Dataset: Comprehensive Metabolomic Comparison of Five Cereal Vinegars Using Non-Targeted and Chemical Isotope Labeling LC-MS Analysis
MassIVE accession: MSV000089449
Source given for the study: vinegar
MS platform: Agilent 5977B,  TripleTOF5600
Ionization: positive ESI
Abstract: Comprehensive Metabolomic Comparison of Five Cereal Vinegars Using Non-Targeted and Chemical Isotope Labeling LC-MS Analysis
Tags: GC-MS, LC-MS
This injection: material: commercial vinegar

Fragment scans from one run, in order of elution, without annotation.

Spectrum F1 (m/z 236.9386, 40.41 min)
strong (>30%): 165.9010 132.9018 149.9075 98.9746 133.9072 177.9136
medium (5-30%): 55.9358 167.9150 195.9117 72.9402 55.9444 182.9083
weak (<5%): 132.9714 117.0705

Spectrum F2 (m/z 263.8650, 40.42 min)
strong (>30%): 207.0295 143.8654
medium (5-30%): 144.8612 144.8729 127.8644 100.9332 72.9436 71.9283 84.9554
weak (<5%): 84.9619

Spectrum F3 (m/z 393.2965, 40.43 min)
strong (>30%): 393.2948 150.0282
medium (5-30%): 156.8858 311.1589 309.1439 158.9047 258.8174 302.8138 274.8165
weak (<5%): 151.0305

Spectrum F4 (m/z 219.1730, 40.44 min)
strong (>30%): 201.1320 203.1397 84.9610 79.0547
medium (5-30%): 72.9404 56.9694 141.9565 97.9673 219.1694 172.8583 85.0882 77.0375 58.0733 70.9618

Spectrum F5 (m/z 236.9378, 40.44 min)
strong (>30%): 132.9055 149.9045 150.9172 165.8999 98.9766 55.9354 177.9034 133.9141
medium (5-30%): 177.9137 191.0223 133.9059 195.9138 189.0709 163.0345

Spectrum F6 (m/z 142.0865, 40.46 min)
strong (>30%): 56.9457 55.9374
medium (5-30%): 72.9379 100.9333 97.9687 71.9317

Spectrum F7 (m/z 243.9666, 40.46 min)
strong (>30%): 55.9362 167.9487 72.9394 56.9429 126.9440 70.9582 168.9601 84.9624
medium (5-30%): 170.0943 156.8956 100.9338 59.9344 128.0438 124.9329

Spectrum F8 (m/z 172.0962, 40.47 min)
strong (>30%): 72.9376 71.9316
medium (5-30%): 112.9546 130.9632 89.9440 55.9362 97.9672 89.9337
weak (<5%): 57.0721

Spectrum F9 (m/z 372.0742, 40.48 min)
strong (>30%): 267.9989 251.9687 267.0006 282.0521 73.0487
medium (5-30%): 356.0757 266.0174 356.0540 265.0215 250.9701 248.9825 249.9929 207.0305 74.0491

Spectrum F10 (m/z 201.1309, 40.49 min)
strong (>30%): 56.9442 97.9687 55.9364
medium (5-30%): 141.9579 100.9339 100.9682 144.9575 159.9631 84.9627 128.9468 96.9599 72.9373 113.9674 70.9565

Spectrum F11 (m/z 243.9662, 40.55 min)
strong (>30%): 55.9372 167.9525 126.9478 112.9666 72.9373
medium (5-30%): 168.9569 100.9349 81.9480 70.9608 101.9527 186.9678 115.9570 56.9450 226.0998

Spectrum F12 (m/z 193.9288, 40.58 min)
strong (>30%): 135.0450 107.0473 134.8955 79.0588
medium (5-30%): 77.0414 55.9401 148.0750 58.0683 180.9154 72.9411 63.0276
